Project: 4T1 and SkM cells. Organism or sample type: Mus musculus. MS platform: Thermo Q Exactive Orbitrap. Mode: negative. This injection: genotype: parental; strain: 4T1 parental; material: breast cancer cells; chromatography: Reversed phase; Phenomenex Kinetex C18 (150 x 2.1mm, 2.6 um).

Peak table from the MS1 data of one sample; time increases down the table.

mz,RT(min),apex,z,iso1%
120.055,2.28,4.3e4,-,-
157.051,2.28,3.8e4,-,-
118.040,2.28,3.4e4,-,-
121.051,2.28,3.1e4,-,-
147.067,2.28,2.8e4,-,-
134.035,2.28,2.6e4,-,-
171.067,2.28,2.2e4,-,-
124.050,2.28,2.2e4,-,-
159.067,2.28,2.2e4,-,-
186.078,2.28,2.0e4,-,-
172.062,2.28,1.8e4,-,-
163.062,2.28,1.7e4,-,-
158.046,2.28,1.6e4,-,-
148.051,2.28,1.3e4,-,-
184.062,2.28,1.3e4,-,-
144.056,2.28,1.2e4,-,-
213.089,2.28,1.2e4,-,-
198.078,2.28,1.1e4,-,-
123.055,2.28,1.1e4,-,-
105.044,2.28,1.1e4,-,-
173.082,2.28,1.0e4,-,-
150.066,2.28,9.7e3,-,-
161.082,2.28,9.6e3,-,-
177.077,2.28,8.7e3,-,-
225.089,2.28,8.7e3,-,-
146.071,2.28,8.4e3,-,-
134.071,2.28,7.8e3,-,-
174.078,2.28,7.6e3,-,-
211.073,2.28,7.3e3,-,-
200.094,2.28,7.0e3,-,-
210.078,2.28,6.4e3,-,-
185.082,2.28,5.7e3,-,-
162.066,2.28,5.5e3,-,-
135.066,2.28,5.3e3,-,-
125.034,2.28,4.8e3,-,-
165.077,2.28,4.4e3,-,-
202.073,2.28,4.2e3,-,-
239.105,2.28,4.1e3,-,-
191.057,2.28,3.7e3,-,-
162.078,2.28,3.7e3,-,-
325.257,2.28,3.5e3,-,-
211.170,2.28,2.8e3,-,-
395.292,2.28,2.4e3,-,-
118.931,2.29,1.7e4,-,-
471.263,2.29,1.0e4,-,-
545.264,2.29,9.4e3,-,-
368.218,2.29,5.8e3,-,-
337.234,2.29,2.2e3,-,-
250.145,2.30,6.4e4,-,-
343.171,2.30,3.9e4,-,-
469.284,2.30,3.0e4,-,-
423.270,2.30,9.6e3,1,34
99.924,2.30,8.3e3,-,-
780.519,2.30,7.0e3,-,-
295.228,2.30,6.7e3,-,-
561.437,2.30,3.0e3,-,-
765.556,2.30,2.4e3,-,-
375.494,2.30,2.4e3,-,-
536.407,2.31,4.9e3,-,-
425.185,2.31,5.9e4,1,26
122.035,2.31,3.6e4,-,-
119.024,2.31,1.2e4,-,-
169.051,2.31,1.1e4,-,-
125.899,2.31,8.2e3,-,-
188.057,2.31,7.3e3,-,-
166.016,2.31,7.0e3,-,-
481.302,2.31,6.0e3,-,-
144.042,2.31,6.0e3,-,-
381.241,2.31,4.8e3,-,-
80.973,2.31,3.6e3,-,-
563.249,2.31,3.4e3,-,-
663.487,2.31,3.2e3,-,-
613.382,2.31,3.2e3,-,-
150.001,2.31,3.0e3,-,-
180.989,2.31,3.0e3,-,-
389.520,2.31,2.9e3,-,-
118.931,2.32,1.8e4,-,-
470.285,2.32,9.8e3,-,-
283.228,2.32,5.5e3,-,-
677.449,2.32,5.4e3,-,-
363.249,2.32,5.1e3,-,-
702.542,2.32,4.7e3,-,-
119.932,2.32,4.5e3,-,-
525.310,2.32,3.1e3,-,-
138.940,2.32,2.6e3,-,-
529.466,2.33,3.2e4,1,39
362.281,2.33,5.5e3,-,-
148.906,2.33,2.7e3,-,-
184.937,2.33,2.1e3,-,-
297.244,2.34,3.7e4,1,16
108.019,2.34,2.4e4,-,-
299.259,2.34,1.9e4,1,24
107.024,2.34,1.3e4,-,-
94.003,2.34,8.7e3,-,-
65.997,2.34,7.0e3,-,-
98.035,2.34,4.5e3,-,-
227.793,2.35,4.1e3,-,-
79.956,2.35,3.8e3,-,-
145.086,2.35,2.7e3,-,-
128.958,2.35,2.3e3,-,-
92.024,2.36,6.8e4,-,-
90.008,2.36,6.6e4,-,-
91.029,2.36,3.3e4,-,-
116.024,2.36,3.1e4,-,-
104.024,2.36,2.8e4,-,-
117.019,2.36,2.1e4,-,-
65.013,2.36,1.4e4,-,-
178.061,2.36,3.8e3,-,-
156.066,2.36,2.3e3,-,-
269.212,2.36,1.3e4,-,-
779.518,2.36,1.2e4,-,-
529.302,2.36,3.9e3,-,-
847.628,2.36,2.6e3,-,-
170.943,2.36,1.8e3,-,-
225.186,2.37,2.3e4,-,-
525.201,2.37,2.1e4,1,49
527.254,2.37,1.1e4,1,36
219.175,2.37,1.0e4,-,-
246.122,2.37,6.8e3,-,-
509.261,2.37,6.0e3,-,-
401.141,2.37,5.7e3,-,-
590.339,2.37,4.4e3,-,-
873.706,2.37,3.3e3,-,-
313.165,2.37,2.8e3,-,-
166.993,2.37,2.4e3,-,-
239.060,2.39,3.2e4,-,-
118.931,2.39,2.3e4,-,-
165.040,2.39,9.5e3,-,-
521.219,2.39,6.9e3,-,-
545.210,2.39,5.1e3,-,-
127.896,2.39,4.5e3,-,-
201.088,2.39,3.6e3,-,-
546.266,2.39,3.1e3,-,-
657.335,2.39,2.8e3,-,-
92.024,2.40,9.1e4,-,-
90.008,2.40,6.1e4,-,-
109.039,2.40,3.8e4,-,-
122.035,2.40,3.3e4,-,-
117.019,2.40,2.3e4,-,-
136.050,2.40,2.2e4,-,-
134.035,2.40,2.1e4,-,-
408.268,2.40,1.8e4,-,-
95.024,2.40,1.8e4,-,-
110.035,2.40,1.4e4,-,-
271.228,2.40,1.1e4,-,-
138.066,2.40,9.4e3,-,-
611.329,2.40,9.3e3,1,54
96.055,2.40,7.7e3,-,-
205.073,2.40,6.6e3,-,-
549.290,2.40,3.6e3,-,-
126.904,2.40,4.1e4,-,-
392.320,2.40,1.1e4,-,-
230.986,2.40,4.1e3,-,-
173.117,2.40,2.6e3,-,-
159.941,2.40,2.4e3,-,-
437.291,2.41,3.8e4,-,-
361.279,2.41,2.7e4,-,-
201.906,2.41,2.9e3,-,-
164.020,2.41,2.3e3,-,-
403.325,2.42,4.3e4,-,-
373.261,2.42,9.1e3,-,-
409.255,2.42,8.4e3,-,-
387.276,2.42,7.9e3,-,-
363.231,2.42,3.7e3,-,-
525.310,2.42,3.0e3,-,-
100.003,2.42,2.7e3,-,-
213.186,2.43,7.6e4,1,11
407.265,2.43,7.3e4,-,-
387.294,2.43,3.8e4,-,-
373.278,2.43,2.9e4,-,-
449.295,2.43,2.2e4,1,35
467.233,2.43,2.0e4,-,-
521.390,2.43,1.7e4,-,-
543.481,2.43,1.4e4,-,-
466.309,2.43,7.8e3,-,-
614.358,2.43,6.0e3,-,-
187.006,2.43,4.5e3,-,-
535.351,2.43,4.0e3,-,-
781.519,2.43,3.8e3,-,-
248.960,2.43,3.8e3,-,-
389.097,2.43,3.4e3,-,-
162.019,2.43,3.2e3,-,-
149.060,2.43,2.7e3,-,-
671.268,2.44,3.4e4,-,-
673.266,2.44,1.1e4,-,-
180.923,2.44,6.6e3,-,-
199.133,2.44,3.0e3,-,-
132.867,2.44,4.9e4,-,-
134.864,2.44,2.9e4,-,-
155.873,2.44,2.1e4,-,-
129.054,2.44,2.0e4,-,-
194.988,2.44,1.9e4,-,-
221.800,2.44,1.9e4,-,-
125.899,2.44,1.3e4,-,-
136.862,2.44,1.2e4,-,-
99.924,2.44,9.1e3,-,-
144.991,2.44,6.6e3,-,-
344.979,2.44,5.0e3,-,-
80.915,2.44,4.8e3,-,-
110.991,2.44,4.3e3,-,-
285.111,2.44,3.8e3,-,-
78.917,2.44,3.7e3,-,-
417.304,2.44,3.5e3,-,-
158.911,2.44,3.4e3,-,-
99.007,2.44,3.3e3,-,-
248.973,2.44,3.1e3,-,-
182.921,2.44,3.1e3,-,-
115.002,2.44,3.0e3,-,-
510.263,2.44,2.3e3,-,-
139.050,2.44,1.9e3,-,-
107.035,2.45,4.9e4,-,-
223.798,2.45,2.5e4,1,20
118.931,2.45,2.2e4,-,-
119.034,2.45,2.1e4,-,-
92.024,2.45,1.9e4,-,-
109.039,2.45,1.7e4,-,-
131.035,2.45,1.2e4,-,-
91.029,2.45,1.2e4,-,-
110.035,2.45,9.9e3,-,-
122.035,2.45,8.8e3,-,-
71.012,2.45,5.3e3,-,-
301.238,2.45,2.8e3,-,-
375.094,2.45,2.5e3,-,-
102.018,2.45,2.1e3,-,-
329.272,2.45,1.7e3,-,-
327.233,2.46,5.5e4,-,-
251.202,2.46,7.5e3,-,-
187.097,2.46,5.7e3,-,-
72.008,2.46,2.3e3,-,-
114.996,2.46,1.9e3,-,-
171.102,2.47,1.6e4,-,-
277.217,2.47,4.7e3,-,-
128.003,2.47,4.6e3,-,-
239.202,2.48,1.6e4,-,-
503.210,2.48,4.6e3,-,-
405.286,2.48,4.3e3,-,-
95.552,2.48,3.9e3,-,-
529.302,2.48,3.2e3,-,-
171.011,2.48,3.2e3,-,-
415.324,2.48,3.0e3,-,-
375.494,2.48,2.9e3,-,-
599.368,2.48,2.7e3,-,-
166.993,2.48,2.5e3,-,-
155.082,2.48,2.4e3,-,-
389.520,2.48,2.4e3,-,-
701.540,2.49,8.5e3,-,-
431.320,2.49,3.7e3,-,-
227.793,2.49,3.4e3,-,-
442.265,2.49,3.4e3,-,-
189.016,2.49,2.9e3,-,-
139.998,2.49,2.8e3,-,-
156.066,2.49,2.7e3,-,-
595.371,2.49,2.4e3,-,-
162.981,2.49,2.1e3,-,-
409.272,2.49,2.0e3,-,-
145.051,2.50,3.5e4,-,-
133.051,2.50,2.9e4,-,-
92.024,2.50,2.1e4,-,-
118.040,2.50,1.4e4,-,-
311.296,2.50,1.1e4,-,-
136.050,2.50,1.0e4,-,-
160.911,2.50,2.6e3,-,-
401.224,2.50,2.6e3,-,-
246.623,2.50,2.3e3,-,-
112.039,2.50,2.0e3,-,-
100.960,2.51,4.0e3,-,-
184.937,2.51,3.3e3,-,-
671.298,2.51,2.7e3,-,-
585.361,2.51,2.5e3,-,-
112.954,2.51,2.4e3,-,-
213.149,2.51,2.2e3,-,-
269.213,2.51,1.8e3,-,-
108.995,2.52,7.9e4,-,-
298.943,2.52,1.1e4,-,-
513.238,2.52,8.3e3,-,-
612.386,2.52,8.3e3,-,-
425.292,2.52,7.3e3,-,-
125.899,2.52,7.1e3,-,-
439.306,2.52,6.0e3,-,-
447.237,2.52,5.5e3,-,-
221.082,2.52,3.9e3,-,-
158.911,2.52,3.6e3,-,-
111.007,2.52,2.8e3,-,-
282.252,2.52,2.5e3,-,-
118.931,2.53,2.8e4,-,-
533.352,2.53,2.5e4,-,-
388.298,2.53,9.7e3,-,-
374.282,2.53,8.4e3,-,-
535.274,2.53,7.3e3,1,33
393.312,2.53,5.9e3,-,-
762.508,2.53,4.9e3,-,-
495.318,2.53,4.3e3,-,-
780.572,2.53,4.2e3,-,-
571.512,2.53,3.4e3,-,-
805.580,2.53,3.4e3,-,-
395.293,2.53,3.3e3,-,-
411.251,2.53,3.2e3,-,-
755.527,2.53,3.1e3,-,-
215.051,2.53,2.7e3,-,-
169.958,2.53,2.6e3,-,-
209.004,2.53,2.6e3,-,-
417.304,2.53,2.3e3,-,-
156.004,2.53,2.1e3,-,-
145.051,2.55,4.0e4,-,-
120.055,2.55,3.0e4,-,-
130.040,2.55,2.9e4,-,-
133.051,2.55,2.7e4,-,-
132.055,2.55,2.6e4,-,-
157.051,2.55,2.0e4,-,-
883.535,2.55,1.9e4,1,52
171.067,2.55,1.6e4,-,-
633.529,2.55,1.2e4,-,-
184.062,2.55,7.6e3,-,-
146.071,2.55,6.1e3,-,-
337.311,2.55,5.2e3,-,-
101.059,2.55,4.9e3,-,-
122.023,2.55,4.5e3,-,-
135.066,2.55,4.5e3,-,-
424.273,2.55,4.2e3,-,-
194.049,2.55,4.2e3,-,-
671.351,2.55,3.6e3,-,-
191.056,2.55,3.5e3,-,-
156.056,2.55,3.4e3,-,-
178.880,2.55,2.9e3,-,-
513.357,2.55,2.9e3,-,-
375.094,2.55,2.7e3,-,-
248.973,2.55,2.5e3,-,-
149.060,2.55,2.3e3,-,-
870.623,2.55,2.3e3,-,-
378.277,2.55,2.2e3,-,-
857.519,2.56,1.2e4,1,53
273.208,2.56,1.2e4,-,-
635.474,2.56,1.1e4,-,-
125.899,2.56,6.0e3,-,-
785.669,2.56,2.2e3,-,-
248.080,2.57,4.4e4,2,33
329.249,2.57,3.4e4,-,-
341.270,2.57,2.8e4,-,-
241.072,2.57,1.1e4,-,-
332.175,2.57,8.0e3,-,-
246.122,2.57,6.6e3,-,-
299.259,2.58,8.9e3,-,-
804.576,2.58,6.6e3,-,-
597.369,2.59,1.8e4,1,43
859.691,2.59,6.2e3,-,-
830.592,2.59,3.5e3,-,-
173.118,2.59,3.0e3,-,-
131.035,2.59,5.6e4,-,-
145.051,2.59,4.3e4,-,-
130.040,2.59,4.2e4,-,-
90.008,2.59,4.1e4,-,-
108.019,2.59,3.1e4,-,-
132.056,2.59,3.1e4,-,-
120.055,2.59,2.8e4,-,-
116.024,2.59,2.6e4,-,-
157.051,2.59,2.5e4,-,-
93.008,2.59,2.4e4,-,-
122.035,2.59,2.4e4,-,-
104.024,2.59,1.8e4,-,-
159.067,2.59,1.5e4,-,-
186.078,2.59,1.5e4,-,-
171.067,2.59,1.4e4,-,-
172.062,2.59,1.4e4,-,-
155.035,2.59,1.3e4,-,-
198.078,2.59,1.1e4,-,-
69.008,2.59,1.1e4,-,-
163.062,2.59,1.0e4,-,-
65.013,2.59,9.5e3,-,-
158.046,2.59,8.2e3,-,-
91.002,2.59,8.1e3,-,-
149.046,2.59,7.0e3,-,-
89.013,2.59,6.8e3,-,-
225.089,2.59,6.3e3,-,-
105.044,2.59,6.0e3,-,-
177.077,2.59,4.7e3,-,-
349.205,2.59,4.5e3,-,-
185.082,2.59,4.3e3,-,-
226.801,2.59,3.8e3,-,-
247.120,2.59,3.4e3,-,-
103.002,2.59,3.4e3,-,-
141.066,2.59,2.9e3,-,-
321.205,2.59,2.9e3,-,-
806.589,2.59,2.8e3,-,-
132.922,2.59,2.2e3,-,-
107.035,2.60,4.6e4,-,-
92.024,2.60,4.6e4,-,-
378.293,2.60,3.0e4,-,-
109.039,2.60,1.8e4,-,-
91.029,2.60,1.6e4,-,-
124.050,2.60,1.4e4,-,-
110.035,2.60,1.0e4,-,-
95.024,2.60,9.8e3,-,-
68.013,2.60,7.4e3,-,-
511.229,2.60,2.8e3,-,-
94.040,2.60,2.5e3,-,-
297.244,2.61,2.4e4,-,-
583.513,2.61,1.7e4,1,45
522.391,2.61,6.4e3,-,-
299.223,2.61,4.1e3,-,-
858.621,2.61,3.1e3,-,-
